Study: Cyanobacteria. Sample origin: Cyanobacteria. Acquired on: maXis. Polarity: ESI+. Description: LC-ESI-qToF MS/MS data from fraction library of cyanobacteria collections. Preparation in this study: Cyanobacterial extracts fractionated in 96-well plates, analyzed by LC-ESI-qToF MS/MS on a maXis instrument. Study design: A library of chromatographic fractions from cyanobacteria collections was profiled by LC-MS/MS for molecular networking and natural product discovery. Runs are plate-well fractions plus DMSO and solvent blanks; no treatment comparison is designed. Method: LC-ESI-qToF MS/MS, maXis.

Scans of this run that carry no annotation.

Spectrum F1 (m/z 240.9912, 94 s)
162.9724	100
180.9828	31
209.1199	7
221.9598	7
126.0213	6
112.9551	6
160.9604	6
168.9640	6
204.9389	5
177.1609	5
192.9586	5
200.9495	5
179.9427	5
193.9829	5
164.0480	5
198.1128	5
211.1250	5
213.1078	5
165.0502	4
162.8876	4
191.9756	4
127.0727	4

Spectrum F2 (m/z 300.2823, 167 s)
140.1410	100
225.0293	100
162.9723	91
239.2337	58
257.2476	58
257.9731	58
224.0677	53
238.1051	47
153.1337	45
151.1476	44
218.9756	44
139.0925	44
229.0689	44
233.0795	44
116.0707	42
210.1194	42
220.0913	42
235.0984	42
264.7310	42
233.1950	41
257.2809	40
292.2693	40

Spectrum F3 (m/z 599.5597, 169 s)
140.1445	100
203.0002	54
460.4091	52
191.9948	43
362.1348	40
427.2677	40
597.5721	40
266.0640	39
399.1812	38
596.1376	38
265.1363	37
331.2211	37
143.1022	35
263.0049	35
370.1170	35
552.1778	35
226.0776	34
359.0281	34
394.9138	34
475.1298	34
267.1137	34
369.1144	34

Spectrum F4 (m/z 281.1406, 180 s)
202.0824	100
223.0928	83
137.0623	54
205.1275	52
279.1898	41
235.0220	38
205.1891	36
109.0691	35
157.0996	35
272.0935	35
141.1184	34
193.0770	34
237.0738	34
204.0929	33
254.1013	32
265.2135	32
150.0752	31
208.0041	31
235.1654	31
133.0999	29
162.9786	29
177.1207	29

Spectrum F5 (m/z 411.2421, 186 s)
365.1906	100
366.1877	54
262.1549	35
324.1907	35
393.2198	27
318.1789	26
147.0844	26
307.1560	25
171.0604	24
224.1308	23
307.2258	23
335.1851	23
233.9682	22
275.1727	22
310.9945	22
163.1087	22
359.0888	22
275.1496	22
275.0307	21
355.0946	21
409.1269	21
140.0710	21

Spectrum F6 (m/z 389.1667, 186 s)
387.1954	100
372.1802	82
307.2362	60
145.0662	58
325.2178	56
342.9878	55
250.0668	54
360.0625	53
209.1027	52
229.1014	52
242.1611	52
261.0721	52
105.0640	51
185.1000	51
327.0986	51
371.1481	51
119.0816	50
147.0409	47
207.9846	47
278.1754	47
292.0813	46
350.1946	45

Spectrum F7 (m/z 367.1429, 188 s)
365.3509	100
365.1934	81
229.0861	73
364.8500	73
229.1071	70
302.1359	69
178.0679	66
263.1443	64
323.0980	64
188.0495	61
221.0720	61
313.2128	60
291.1667	59
191.0665	58
105.0679	57
287.1190	55
148.1264	54
169.1004	54
182.0230	54
140.1486	53
179.1025	53
185.1404	53

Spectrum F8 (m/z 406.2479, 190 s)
214.1189	100
388.2263	14
195.1348	10
215.1229	8
224.1097	7
389.2293	7
345.1471	7
360.1414	7
109.1046	7
131.0803	7
287.1661	7
171.0758	7
273.1884	7
325.1815	7
152.0790	6
172.0821	6
195.1598	6
357.1223	6
110.0714	6
145.0612	6
199.1421	6
215.0704	6

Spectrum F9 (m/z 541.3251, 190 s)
477.3147	100
447.3052	85
433.2926	48
154.0761	42
266.1418	38
498.4846	38
352.1523	33
355.0403	33
444.9102	33
361.2035	32
171.1149	31
213.9626	31
323.2391	31
300.0912	31
391.2360	31
143.0260	30
242.9977	30
440.0829	30
255.1149	29
303.9652	29
107.0829	29
532.2329	29

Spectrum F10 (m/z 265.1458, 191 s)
263.1230	100
97.1030	13
101.0612	12
165.0945	12
177.1207	12
185.1049	12
203.1324	11
225.1325	11
228.9622	11
137.0624	11
246.1099	11
252.9194	11
109.0961	10
134.1076	10
229.0737	10
230.1201	10
249.1793	10
179.1049	10
188.0355	10
207.1382	10
249.1438	10
153.0327	10

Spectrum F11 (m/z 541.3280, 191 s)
477.3200	100
433.2880	85
478.3174	58
447.3091	46
227.0808	31
243.1463	31
512.2115	30
232.1141	29
479.3323	29
255.0827	29
312.1530	28
309.2867	26
185.1347	25
448.3208	25
463.2904	25
509.2967	25
60.0737	24
349.2036	24
95.0837	24
438.2263	24
222.9102	23
331.1698	23

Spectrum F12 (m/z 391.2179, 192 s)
214.1183	100
203.1031	20
389.1569	17
107.0848	13
340.2087	11
249.1405	9
141.0711	9
223.0974	8
159.0816	8
167.0746	7
171.1016	7
185.1354	7
327.0968	6
335.2206	6
173.1488	6
261.1131	6
279.2146	6
138.0498	6
155.1029	6
188.1447	6
259.9373	6
328.0694	6

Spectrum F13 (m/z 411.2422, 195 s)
365.1931	100
235.1322	23
183.0672	22
409.2156	21
363.1757	20
345.1877	18
366.1927	18
254.1035	16
249.1733	14
377.1967	14
333.1471	14
262.1424	14
138.0921	13
149.0653	13
296.1529	13
201.0774	12
384.1896	12
231.1037	12
351.0624	12
232.0416	12
250.1496	11
349.2226	11

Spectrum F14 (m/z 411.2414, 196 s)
411.2381	100
409.2234	41
345.1852	27
365.1933	21
366.1935	17
327.1840	13
409.1609	12
364.2072	12
190.0940	10
288.6862	9
131.0882	9
180.1190	9
201.1443	9
151.0305	9
247.1106	9
249.1454	9
256.1908	9
360.0927	8
373.1945	8
183.0687	8
115.9552	8
237.1555	8

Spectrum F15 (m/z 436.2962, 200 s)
390.2460	100
372.2345	29
391.2466	23
392.2420	10
436.2899	10
418.2771	10
358.2169	7
373.2344	6
219.0916	5
374.2277	4
419.2762	4

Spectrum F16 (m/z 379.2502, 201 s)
379.2457	100
377.2258	26
137.0602	8
180.1481	7
369.2672	7
206.0656	7
183.0959	7
173.0835	6
206.1256	6
217.1184	6
219.1054	6
156.1036	6
223.0680	6
197.0886	6
233.1313	6
145.0995	5
206.7691	5
275.1920	5
289.1053	5
354.1308	5
158.1118	5
211.0663	5

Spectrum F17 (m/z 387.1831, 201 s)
372.2337	100
373.1847	12
131.0871	11
229.1252	11
373.2308	11
105.0707	10
229.0808	9
203.1135	8
256.7706	7
288.1856	7
123.0295	6
257.0992	6
121.0642	6
165.0895	6
218.1049	6
320.1654	6
166.0704	6
325.1060	6
103.9813	6
120.9850	6
157.1049	6
172.1143	6

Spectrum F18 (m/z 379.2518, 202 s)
377.2244	100
259.1006	47
352.9704	36
323.1243	32
216.9980	30
314.0866	30
229.0768	29
191.1653	28
195.0818	28
249.0820	28
227.1409	27
97.9679	27
317.1523	26
291.1324	26
196.1452	25
204.0874	25
251.1265	24
308.3005	24
239.1225	24
241.0705	24
308.7340	24
332.2320	24

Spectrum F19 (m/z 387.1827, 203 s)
372.2349	100
373.1831	32
245.1118	26
175.0818	17
155.0658	14
149.1016	14
247.0914	12
287.1018	11
191.0690	11
263.1305	11
173.0771	10
159.0395	10
369.1139	10
161.0357	9
284.0512	9
323.1243	9
113.0585	9
147.0816	9
150.0631	9
177.0678	9
191.1378	9
367.1473	9

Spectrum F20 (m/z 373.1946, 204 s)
155.0685	100
286.1583	58
111.0455	46
241.1755	36
275.1992	36
173.0815	33
201.1496	32
231.0934	32
371.1480	29
229.1169	29
245.1286	27
287.1234	25
271.1785	24
195.1374	23
172.1368	23
323.1135	23
237.0924	22
355.1878	22
119.0813	21
137.0951	21
227.1319	21
156.1084	21

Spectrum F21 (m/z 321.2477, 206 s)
275.2007	100
319.1528	27
276.2059	24
181.1257	19
107.0880	17
303.2311	17
257.1889	16
209.1543	15
273.1812	15
199.1296	15
108.0926	15
171.1203	14
149.1312	13
131.0872	13
161.0917	13
153.0885	12
173.1311	12
279.0311	12
183.1394	12
239.1831	12
105.0685	12
149.0926	11

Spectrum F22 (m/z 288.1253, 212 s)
286.3076	100
227.1406	50
143.1416	45
211.1012	43
286.2529	39
115.0436	29
217.1590	29
245.0772	28
216.0692	27
195.0315	27
223.1639	26
254.1519	26
268.2566	26
94.0616	25
211.1475	25
273.0890	25
142.0324	25
173.0962	25
210.1018	24
242.9879	24
101.0070	23
165.0892	23

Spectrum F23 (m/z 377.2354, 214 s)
375.2128	100
162.0549	85
253.1028	67
358.1352	62
312.0788	59
284.1011	55
251.9167	51
139.0571	50
156.0461	49
276.0605	49
221.0832	47
234.0708	46
317.2369	46
360.1631	45
140.0516	44
201.1633	44
293.0232	44
297.0812	43
332.2061	43
161.0986	42
199.1337	42
293.1152	42

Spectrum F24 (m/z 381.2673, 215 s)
379.2134	100
379.2406	59
235.1271	35
379.1707	33
315.1068	32
238.1071	31
360.1712	26
364.1596	26
378.2370	26
214.1313	25
366.4497	25
199.1335	24
276.9611	24
333.1308	24
109.1003	23
275.1951	23
313.1757	23
361.1123	23
105.0678	22
129.0657	22
213.1451	22
133.0977	22

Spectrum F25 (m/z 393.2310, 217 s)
347.1832	100
391.2110	88
344.1515	57
245.1123	43
235.1296	41
150.0617	33
223.1344	32
308.1938	32
343.1510	32
307.1796	31
155.0312	29
335.1835	29
375.2127	29
325.1394	29
348.1898	27
356.1900	27
390.2602	27
207.0935	27
327.2016	25
314.2068	24
262.1550	24
143.0879	23

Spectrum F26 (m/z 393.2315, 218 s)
347.1803	100
391.2071	45
306.1800	37
235.1258	32
222.1235	25
180.0678	17
275.1574	17
349.2000	16
289.1711	16
375.2162	16
167.1107	14
345.1587	14
201.1100	13
186.0811	13
127.0734	12
191.0679	12
385.3878	12
149.0676	11
199.1700	11
220.0844	11
309.1314	11
309.2938	11

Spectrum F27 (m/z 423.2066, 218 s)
421.2143	100
224.0677	70
148.0778	65
314.1430	64
281.1469	62
263.1046	61
247.0820	60
263.1369	56
406.6634	56
194.1251	55
257.1500	55
207.0380	54
251.0523	54
288.9359	54
329.1591	54
333.1396	54
93.0684	52
301.1365	52
142.9378	50
179.1476	50
198.9341	50
347.1797	50

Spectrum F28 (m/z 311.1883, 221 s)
221.1490	100
137.0201	36
261.1491	36
279.1539	30
263.1606	24
277.1751	20
159.1147	15
275.1984	14
235.1660	13
309.1668	13
293.1710	12
223.1663	11
222.1564	11
291.2023	10
239.1605	9
262.1521	9
194.9821	9
125.0195	9
203.0314	9
121.0990	9
245.1808	9
249.1281	8

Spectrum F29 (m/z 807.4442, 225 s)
437.1918	100
438.1954	29
393.2209	24
394.2274	8
439.1992	6
453.1620	5
391.2046	4

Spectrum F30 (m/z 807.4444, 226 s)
437.1917	100
393.2225	38
438.1945	31
439.1989	9
394.2272	7
395.2334	7

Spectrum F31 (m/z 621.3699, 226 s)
333.1624	100
334.1642	37
315.1542	25
159.0010	21
239.1355	16
115.0118	14
283.1251	12
437.1895	12
253.0766	11
281.7882	10
206.1227	9
271.0901	9
195.0652	9
349.1370	9
246.1132	8
286.1382	8
326.1654	8
343.3300	8
127.0757	8
321.0027	8
161.0964	8
185.0184	8

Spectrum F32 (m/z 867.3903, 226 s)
453.1655	100
437.1918	28
454.1708	25
455.1652	11
438.1914	11
456.1620	5

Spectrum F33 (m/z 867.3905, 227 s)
453.1655	100
454.1685	38
455.1635	24
437.1899	19
439.1868	6
577.2905	5
279.1247	4
451.2248	4
451.1952	4

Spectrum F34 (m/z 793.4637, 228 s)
437.1903	100
438.1934	37
379.2431	25
377.2257	6
381.2473	6
439.2001	6
378.2323	6
375.2143	5
380.2482	4
393.2220	4

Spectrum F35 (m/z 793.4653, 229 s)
437.1913	100
438.1943	37
379.2438	34
377.2311	10
380.2462	8
375.2058	5
453.1746	5
378.2327	4

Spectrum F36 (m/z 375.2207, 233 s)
373.1954	100
191.0664	68
257.1918	67
245.1494	65
373.1568	58
295.1884	54
341.2056	49
372.1622	49
143.1498	47
95.0916	46
339.1865	46
155.0857	45
295.1195	42
230.1235	40
147.1083	38
263.1242	38
292.2374	38
283.1591	37
300.0567	37
315.1672	36
283.0962	36
283.1297	36

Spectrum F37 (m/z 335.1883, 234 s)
333.2036	100
271.1604	31
125.0623	29
295.0992	25
277.0741	24
295.1921	24
107.0500	22
279.1353	21
259.0209	21
220.1311	20
289.1765	20
163.1188	19
319.2232	19
164.1525	19
290.2268	19
205.1162	18
292.9389	17
150.0585	17
183.0395	17
179.1033	16
291.1841	16
137.0957	16

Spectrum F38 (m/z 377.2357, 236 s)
375.2142	100
244.1407	15
315.0823	15
297.1333	15
278.2196	14
229.0408	14
169.0719	14
230.1385	14
259.1809	13
287.1188	13
195.1097	13
209.2261	13
116.0215	13
221.1163	13
357.2066	13
175.1451	13
279.1560	13
319.1512	13
206.0885	12
272.1760	12
177.0838	12
235.9355	12

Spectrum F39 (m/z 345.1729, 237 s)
267.0904	100
305.2118	85
257.9548	70
267.0123	69
186.9209	68
260.2391	68
227.1318	67
144.0774	65
210.0847	65
125.0955	63
150.1045	63
263.0883	62
267.1886	62
309.2061	59
283.0757	58
327.0931	58
275.1223	57
221.0509	56
221.1249	56
137.0927	54
164.1164	54
203.0990	54

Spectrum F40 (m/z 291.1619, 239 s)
160.1314	100
287.1319	53
289.1184	53
105.0657	50
229.0917	47
167.0746	47
142.1227	46
223.1301	46
82.0917	45
249.1918	45
181.1296	44
214.1136	44
257.9356	43
129.0667	37
289.1489	35
147.1201	34
259.1453	34
289.1767	34
220.8970	32
230.9511	32
248.1153	31
253.1600	31

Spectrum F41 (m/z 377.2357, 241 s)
375.2123	100
319.1081	13
321.1521	12
249.1398	12
180.0971	11
297.1809	11
293.2040	10
101.1272	10
301.0776	10
329.1842	9
157.0972	9
253.1663	9
360.9041	9
224.1331	9
291.1457	9
197.1358	9
254.7426	9
155.1078	8
148.0825	8
184.1745	8
303.1706	8
361.2180	8

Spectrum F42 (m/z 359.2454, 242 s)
133.0616	100
291.1581	95
194.0794	89
203.1188	76
213.0491	75
297.1775	75
169.1079	69
247.0505	69
264.2388	68
301.2400	68
155.0855	67
185.1428	67
213.1421	67
289.1692	67
227.1497	65
143.0807	64
166.1625	64
173.1330	64
240.1698	64
293.2170	64
145.1017	63
257.9548	63

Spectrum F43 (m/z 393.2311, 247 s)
249.1439	100
250.1490	97
347.1782	75
323.1790	61
391.2006	50
348.1835	33
235.1268	28
287.1534	28
375.2141	28
237.1583	25
277.1360	25
390.2590	24
391.1676	24
117.0697	24
193.1264	23
291.1541	23
359.2192	22
214.1163	22
153.0584	21
213.1737	21
335.1763	21
309.1447	21

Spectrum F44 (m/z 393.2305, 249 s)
249.1451	100
347.1822	69
250.1499	35
323.1856	23
217.1246	16
151.0318	16
291.1594	15
309.1628	14
237.0930	13
348.1848	12
149.0559	12
391.2021	12
223.1367	12
195.0972	12
281.1194	11
123.0901	10
136.0441	10
107.0893	10
141.1448	10
251.1065	10
299.1890	10
334.0092	10

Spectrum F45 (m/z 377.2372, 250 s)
375.2110	100
342.2770	19
259.1411	18
289.1838	18
275.1649	17
375.2611	17
171.1178	17
262.2054	16
101.0075	15
138.0928	15
235.1304	15
321.1819	15
145.0998	15
309.0637	14
375.1213	14
107.0502	14
206.1604	14
344.2867	14
363.1094	14
155.1108	14
203.0969	14
296.1879	14

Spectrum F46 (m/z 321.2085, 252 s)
319.2206	100
275.2003	63
107.0849	60
162.9696	50
109.1025	42
306.0924	39
140.0448	38
205.1223	38
319.1924	38
237.0649	36
145.0227	35
280.1468	35
318.1527	35
262.1919	35
149.0968	34
149.1357	34
259.1038	34
101.0572	33
121.0979	33
166.1319	33
184.9805	33
301.2265	33

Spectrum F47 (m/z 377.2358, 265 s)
375.2125	100
358.2722	48
322.2232	43
334.2010	41
123.0483	40
250.1528	40
284.2054	38
201.1269	37
135.0741	36
152.1083	36
284.0913	36
341.2032	36
223.9872	35
114.0872	34
251.0490	34
238.1416	33
294.2445	33
344.2450	33
147.1081	32
175.1133	32
179.0714	32
252.2251	32

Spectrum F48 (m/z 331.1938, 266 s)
313.1727	100
329.2257	49
329.1724	41
328.2230	39
233.1190	35
135.0844	33
215.1314	33
201.1212	32
308.2166	32
329.2891	32
219.0993	30
253.1849	29
133.0637	28
126.0970	26
256.0724	26
245.1897	25
253.0996	25
329.0814	25
121.0637	24
199.0857	24
236.1004	24
271.0965	24

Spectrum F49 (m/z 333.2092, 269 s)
331.1876	100
315.1577	52
204.1071	32
211.9703	30
313.1685	29
245.1164	26
249.1822	24
200.0308	24
245.1466	22
263.1374	22
149.0582	21
190.0885	21
310.6786	21
317.2309	21
191.1024	21
205.0853	20
111.0446	20
185.0918	20
111.0824	19
196.1232	19
211.0932	19
257.1615	19

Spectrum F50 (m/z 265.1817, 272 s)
183.0639	100
103.0055	72
235.2669	70
241.9536	66
251.9430	66
263.1609	65
152.9518	64
207.1130	64
248.9790	64
165.1254	62
198.0485	62
221.1862	62
245.1000	62
59.9783	61
222.0529	59
251.1633	59
239.1323	58
115.0751	55
138.0947	55
152.0523	55
194.0079	54
206.1174	54

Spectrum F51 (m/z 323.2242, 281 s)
277.2116	100
246.1434	82
321.2018	76
285.2787	68
307.1482	65
248.1203	61
251.2415	52
189.1343	46
237.0555	45
121.1075	44
295.1054	44
193.1572	43
281.0234	42
311.1727	42
133.0977	41
217.1532	41
243.0595	40
274.1823	40
281.0601	40
158.0891	39
165.0510	39
219.0551	38

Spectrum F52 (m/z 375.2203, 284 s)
373.1998	100
359.2158	53
222.0201	50
267.8396	46
252.0786	42
215.1405	40
305.1046	40
170.9640	39
139.1091	38
303.2267	38
257.9458	37
263.1599	37
290.1791	36
316.1929	36
218.0492	34
289.1838	34
116.9948	34
161.0941	34
241.1337	34
288.9195	34
109.1151	33
166.0218	33

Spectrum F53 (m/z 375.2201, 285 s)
289.1761	100
373.1914	72
359.2218	70
313.1707	55
147.1278	52
285.1933	51
250.1579	50
345.9243	49
249.0793	48
360.2259	48
278.7863	47
290.8511	46
295.1916	46
335.1120	45
332.0948	44
205.0414	43
291.1261	43
213.1455	40
364.2477	40
185.1026	37
181.0443	37
323.2143	37

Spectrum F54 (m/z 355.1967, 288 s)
325.1788	100
289.1797	74
224.1365	49
307.1775	48
267.1298	47
335.2183	43
285.1389	38
326.1794	36
339.1902	35
279.1906	33
169.1263	31
205.1324	31
293.8967	31
309.2030	30
135.1146	29
223.1304	29
167.0723	28
165.1264	27
213.1250	26
269.1472	26
177.1209	25
178.0174	25

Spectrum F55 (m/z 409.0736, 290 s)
257.9486	100
255.9503	90
183.9971	76
272.9742	63
184.9989	48
274.9695	40
273.9762	36
132.9718	36
134.9701	36
331.1735	35
275.9719	32
185.9906	31
307.1515	30
261.1162	30
407.2415	28
207.1156	27
261.1779	27
181.0522	26
333.2006	25
170.9144	25
257.0992	25
135.0753	23

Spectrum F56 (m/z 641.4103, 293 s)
333.2019	100
334.2066	31
246.1549	24
287.1603	22
355.1844	16
375.2108	15
315.1857	15
207.0979	14
331.1759	12
288.1579	10
331.1657	10
245.0776	10
229.0816	9
247.1258	9
206.1262	8
376.2143	8
289.1694	7
166.1011	7
349.1679	7
402.1008	7
251.1217	6
149.1138	6

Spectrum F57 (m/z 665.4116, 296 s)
355.1830	100
337.1752	26
357.1923	21
268.1394	19
356.1939	19
297.1400	17
379.1733	17
375.2117	17
229.0799	14
309.1441	14
453.5450	13
217.0820	12
376.2191	12
313.1843	10
116.9925	10
379.2082	9
404.2388	9
228.1138	9
356.2423	9
434.1943	9
269.1470	9
377.2282	9

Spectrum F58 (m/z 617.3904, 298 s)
333.2014	100
309.2032	70
207.0952	48
287.1585	21
334.2072	21
315.1891	19
310.2054	18
331.1588	17
615.3414	15
223.1334	10
150.0974	10
335.2107	10
541.1225	9
135.0776	9
349.1829	9
367.1934	9
332.1552	8
137.0579	8
274.0838	8
174.0354	8
345.9906	8
420.1472	8

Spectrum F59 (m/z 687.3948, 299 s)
375.2138	100
377.2269	46
376.2131	34
332.2540	13
333.2039	12
336.2263	10
379.1848	10
333.9395	9
377.1626	8
334.2412	8
377.2716	8
247.1291	8
335.1853	8
353.1594	8
337.0951	8
461.1875	8
257.0864	8
610.2739	8
152.1747	8
335.2229	8
337.1796	8
365.2356	8

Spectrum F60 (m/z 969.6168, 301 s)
331.1562	100
349.1667	89
543.2995	36
211.0618	32
251.0944	31
665.4018	29
367.1770	28
291.1248	27
337.1720	25
623.3586	20
641.3696	19
642.3756	19
355.1823	18
350.1683	17
351.1764	17
332.1678	17
371.1607	16
309.1354	15
223.0611	14
664.3531	13
297.1506	13
406.1904	13
